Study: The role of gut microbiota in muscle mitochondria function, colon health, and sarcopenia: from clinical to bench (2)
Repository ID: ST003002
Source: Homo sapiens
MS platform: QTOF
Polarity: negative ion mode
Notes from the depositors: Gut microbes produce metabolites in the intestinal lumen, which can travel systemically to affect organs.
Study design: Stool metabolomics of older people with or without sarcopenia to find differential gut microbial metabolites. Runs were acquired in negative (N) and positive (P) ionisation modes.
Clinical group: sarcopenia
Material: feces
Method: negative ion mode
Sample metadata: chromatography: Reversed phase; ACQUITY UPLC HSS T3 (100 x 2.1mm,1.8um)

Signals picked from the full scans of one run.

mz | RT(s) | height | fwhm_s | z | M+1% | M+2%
236.816 | 613 | 3.8e2 | 8 | - | - | -
495.277 | 617 | 4.2e2 | 8 | - | - | -
96.959 | 620 | 3.3e2 | 4 | - | - | -
403.283 | 624 | 7.6e2 | 3 | - | - | -
337.250 | 625 | 4.1e2 | 3 | - | - | -
101.925 | 627 | 2.9e2 | 9 | - | - | -
786.838 | 629 | 2.7e2 | 3 | - | - | -
431.310 | 630 | 5.3e2 | 3 | - | - | -
337.250 | 630 | 3.8e2 | 3 | - | - | -
227.201 | 631 | 1.8e3 | 3 | 1 | 16 | -
612.893 | 631 | 3.2e2 | 41 | - | - | -
505.298 | 631 | 3.2e2 | 5 | - | - | -
199.850 | 632 | 4.9e2 | 41 | - | - | -
255.791 | 632 | 6.2e2 | 23 | - | - | -
373.274 | 633 | 5.6e2 | 3 | - | - | -
114.990 | 633 | 3.5e2 | 12 | - | - | -
253.793 | 633 | 9.6e2 | 32 | - | - | -
235.820 | 634 | 3.2e2 | 6 | - | - | -
156.944 | 635 | 3.5e2 | 12 | - | - | -
982.987 | 636 | 1.7e3 | 571 | 1 | 22 | -
158.906 | 636 | 5.2e2 | 5 | - | - | -
160.939 | 637 | 3.5e2 | 8 | - | - | -
138.890 | 637 | 3.7e2 | 20 | - | - | -
249.963 | 639 | 3.8e2 | 71 | - | - | -
190.944 | 640 | 3.2e2 | 5 | - | - | -
174.967 | 642 | 3.4e2 | 8 | - | - | -
599.365 | 645 | 8.0e2 | 11 | - | - | -
650.865 | 645 | 5.6e2 | 205 | - | - | -
101.925 | 645 | 3.0e2 | 7 | - | - | -
768.861 | 648 | 4.7e2 | 238 | - | - | -
615.238 | 648 | 6.1e2 | 3 | - | - | -
311.168 | 649 | 1.3e3 | 9 | - | - | -
578.309 | 649 | 6.2e2 | 3 | - | - | -
253.216 | 649 | 5.2e2 | 2 | - | - | -
433.326 | 649 | 3.8e2 | 3 | - | - | -
470.322 | 650 | 1.9e3 | 3 | 1 | 23 | -
190.944 | 651 | 2.9e2 | 7 | - | - | -
114.989 | 652 | 2.9e2 | 8 | - | - | -
253.793 | 654 | 7.4e2 | 9 | - | - | -
174.967 | 654 | 3.6e2 | 14 | - | - | -
255.791 | 654 | 6.0e2 | 6 | - | - | -
199.850 | 657 | 6.3e2 | 20 | - | - | -
455.351 | 657 | 6.2e2 | 3 | - | - | -
241.216 | 658 | 1.0e3 | 5 | - | - | -
481.297 | 660 | 4.6e2 | 15 | - | - | -
505.297 | 661 | 1.3e3 | 11 | 1 | 33 | -
770.861 | 661 | 4.2e2 | 230 | - | - | -
365.245 | 662 | 1.3e3 | 3 | - | - | -
258.863 | 662 | 6.6e2 | 12 | - | - | -
97.931 | 662 | 6.4e2 | 9 | - | - | -
84.938 | 662 | 5.9e2 | 9 | - | - | -
367.243 | 662 | 3.8e2 | 2 | - | - | -
379.157 | 663 | 1.5e3 | 2 | - | - | -
156.944 | 663 | 8.4e2 | 6 | - | - | -
162.913 | 663 | 8.3e2 | 19 | - | - | -
101.925 | 663 | 5.1e2 | 3 | - | - | -
113.926 | 663 | 5.4e2 | 20 | - | - | -
159.919 | 664 | 6.2e2 | 12 | - | - | -
241.216 | 666 | 4.4e2 | 2 | - | - | -
253.793 | 669 | 5.3e2 | 14 | - | - | -
79.958 | 669 | 3.6e2 | 5 | - | - | -
481.297 | 670 | 3.0e2 | 5 | - | - | -
311.168 | 671 | 5.7e2 | 22 | - | - | -
60.988 | 672 | 5.6e2 | 143 | - | - | -
255.790 | 675 | 4.1e2 | 14 | - | - | -
174.967 | 676 | 4.2e2 | 58 | - | - | -
325.183 | 677 | 1.2e3 | 19 | - | - | -
612.893 | 677 | 4.1e2 | 40 | - | - | -
465.302 | 679 | 8.9e2 | 38 | - | - | -
1036.991 | 679 | 6.3e2 | 226 | - | - | -
114.990 | 680 | 3.6e2 | 8 | - | - | -
339.199 | 684 | 6.0e2 | 17 | - | - | -
466.305 | 684 | 3.6e2 | 14 | - | - | -
190.944 | 685 | 3.1e2 | 5 | - | - | -
199.850 | 686 | 3.3e2 | 6 | - | - | -
634.888 | 687 | 5.6e2 | 131 | - | - | -
393.892 | 689 | 1.4e3 | 139 | - | - | -
110.984 | 689 | 9.5e2 | 143 | - | - | -
216.853 | 689 | 5.2e2 | 5 | - | - | -
137.892 | 689 | 1.2e3 | 11 | - | - | -
97.932 | 689 | 4.1e2 | 10 | - | - | -
620.450 | 689 | 3.9e2 | 3 | - | - | -
364.938 | 690 | 6.7e2 | 138 | - | - | -
160.939 | 692 | 4.6e2 | 7 | - | - | -
153.868 | 692 | 3.8e2 | 6 | - | - | -
355.156 | 693 | 5.0e2 | 3 | - | - | -
84.938 | 693 | 3.2e2 | 6 | - | - | -
256.236 | 693 | 2.8e2 | 2 | - | - | -
79.958 | 694 | 3.4e2 | 10 | - | - | -
268.953 | 694 | 8.7e2 | 107 | - | - | -
138.890 | 694 | 3.4e2 | 8 | - | - | -
255.232 | 695 | 1.4e3 | 6 | - | - | -
514.891 | 695 | 1.1e3 | 167 | - | - | -
339.199 | 696 | 3.5e2 | 5 | - | - | -
529.866 | 696 | 6.2e2 | 161 | - | - | -
612.893 | 697 | 4.0e2 | 29 | - | - | -
114.989 | 697 | 3.6e2 | 19 | - | - | -
786.838 | 698 | 3.1e2 | 7 | - | - | -
204.970 | 701 | 5.6e2 | 125 | - | - | -
162.913 | 701 | 3.6e2 | 11 | - | - | -
160.938 | 702 | 4.1e2 | 19 | - | - | -
84.939 | 702 | 4.0e2 | 12 | - | - | -
340.866 | 702 | 3.9e2 | 4 | - | - | -
97.931 | 702 | 3.7e2 | 11 | - | - | -
243.916 | 702 | 3.7e2 | 9 | - | - | -
216.853 | 703 | 6.8e2 | 4 | - | - | -
657.379 | 703 | 5.3e2 | 3 | - | - | -
551.301 | 703 | 5.0e2 | 4 | - | - | -
557.455 | 703 | 3.5e2 | 2 | - | - | -
786.840 | 703 | 2.7e2 | 3 | - | - | -
248.905 | 703 | 4.3e2 | 6 | - | - | -
258.864 | 705 | 3.2e2 | 12 | - | - | -
363.941 | 706 | 8.4e2 | 145 | - | - | -
103.977 | 706 | 3.1e2 | 2 | - | - | -
234.819 | 707 | 5.7e2 | 16 | - | - | -
499.915 | 709 | 6.0e2 | 124 | - | - | -
114.990 | 711 | 3.5e2 | 16 | - | - | -
628.870 | 711 | 3.2e2 | 3 | - | - | -
113.989 | 712 | 1.9e3 | 122 | - | - | -
393.276 | 712 | 3.5e2 | 3 | - | - | -
520.908 | 714 | 8.6e2 | 172 | - | - | -
269.248 | 717 | 7.0e2 | 6 | - | - | -
156.944 | 717 | 3.4e2 | 5 | - | - | -
284.931 | 718 | 6.1e2 | 90 | - | - | -
500.912 | 719 | 4.8e2 | 172 | - | - | -
226.977 | 720 | 7.1e2 | 64 | - | - | -
249.963 | 720 | 4.9e2 | 49 | - | - | -
294.913 | 724 | 4.2e2 | 2 | - | - | -
612.893 | 724 | 3.9e2 | 13 | - | - | -
118.927 | 724 | 1.8e3 | 2 | - | - | -
114.949 | 724 | 1.7e3 | 3 | - | - | -
197.962 | 724 | 1.1e3 | 4 | - | - | -
103.977 | 724 | 1.1e3 | 3 | - | - | -
201.906 | 724 | 9.6e2 | 2 | - | - | -
156.944 | 724 | 6.8e2 | 3 | - | - | -
97.931 | 724 | 5.2e2 | 2 | - | - | -
485.280 | 724 | 4.5e2 | 2 | - | - | -
61.989 | 725 | 1.8e3 | 3 | - | - | -
301.129 | 725 | 9.9e2 | 3 | - | - | -
79.958 | 725 | 4.3e2 | 6 | - | - | -
84.938 | 725 | 4.2e2 | 2 | - | - | -
308.136 | 725 | 4.6e2 | 2 | - | - | -
101.002 | 726 | 1.3e3 | 3 | - | - | -
445.253 | 726 | 1.0e3 | 2 | - | - | -
493.292 | 726 | 9.9e2 | 4 | - | - | -
138.019 | 726 | 5.1e2 | 3 | - | - | -
320.996 | 726 | 1.1e3 | 2 | - | - | -
467.276 | 726 | 9.2e2 | 4 | - | - | -
255.232 | 726 | 5.8e2 | 5 | - | - | -
279.232 | 726 | 3.3e2 | 3 | - | - | -
102.924 | 727 | 2.0e3 | 2 | - | - | -
381.008 | 727 | 1.4e3 | 2 | - | - | -
201.957 | 728 | 8.5e2 | 2 | - | - | -
441.016 | 728 | 1.5e3 | 2 | - | - | -
439.236 | 728 | 4.9e2 | 4 | - | - | -
538.996 | 728 | 4.8e2 | 8 | - | - | -
501.024 | 729 | 1.7e3 | 2 | 1 | 32 | -
157.035 | 729 | 1.3e3 | 3 | - | - | -
346.011 | 729 | 8.4e2 | 2 | - | - | -
599.004 | 729 | 7.8e2 | 2 | - | - | -
397.008 | 729 | 7.5e2 | 2 | - | - | -
756.993 | 729 | 7.0e2 | 2 | - | - | -
361.988 | 729 | 6.9e2 | 9 | - | - | -
696.980 | 729 | 4.5e2 | 4 | - | - | -
202.986 | 729 | 3.5e2 | 4 | - | - | -
472.968 | 729 | 2.8e2 | 2 | - | - | -
674.991 | 729 | 1.3e3 | 2 | - | - | -
694.959 | 729 | 5.8e2 | 3 | - | - | -
772.971 | 730 | 1.3e3 | 3 | - | - | -
536.972 | 730 | 1.2e3 | 3 | - | - | -
710.937 | 730 | 8.3e2 | 3 | - | - | -
930.959 | 730 | 4.3e2 | 2 | - | - | -
129.024 | 730 | 4.3e2 | 3 | - | - | -
412.985 | 730 | 4.2e2 | 6 | - | - | -
792.940 | 730 | 3.9e2 | 3 | - | - | -
708.940 | 730 | 1.0e3 | 3 | - | - | -
848.956 | 730 | 9.1e2 | 3 | - | - | -
474.967 | 730 | 8.9e2 | 6 | - | - | -
174.993 | 730 | 8.8e2 | 7 | - | - | -
632.954 | 730 | 8.6e2 | 4 | - | - | -
790.943 | 730 | 8.1e2 | 4 | - | - | -
414.928 | 730 | 6.7e2 | 4 | - | - | -
554.945 | 730 | 6.1e2 | 4 | - | - | -
350.947 | 730 | 5.8e2 | 11 | - | - | -
428.963 | 730 | 4.2e2 | 5 | - | - | -
476.963 | 730 | 4.0e2 | 5 | - | - | -
396.957 | 730 | 3.8e2 | 4 | - | - | -
982.901 | 730 | 3.4e2 | 2 | - | - | -
156.982 | 731 | 1.0e3 | 7 | - | - | -
175.963 | 731 | 8.4e2 | 6 | - | - | -
368.922 | 731 | 7.4e2 | 7 | - | - | -
238.969 | 731 | 7.0e2 | 6 | - | - | -
334.974 | 731 | 6.8e2 | 8 | - | - | -
388.888 | 731 | 6.3e2 | 5 | - | - | -
568.925 | 731 | 4.9e2 | 4 | - | - | -
386.892 | 731 | 4.7e2 | 6 | - | - | -
650.931 | 731 | 4.4e2 | 2 | - | - | -
634.952 | 731 | 4.0e2 | 4 | - | - | -
210.931 | 731 | 1.2e3 | 9 | - | - | -
370.919 | 731 | 6.7e2 | 5 | - | - | -
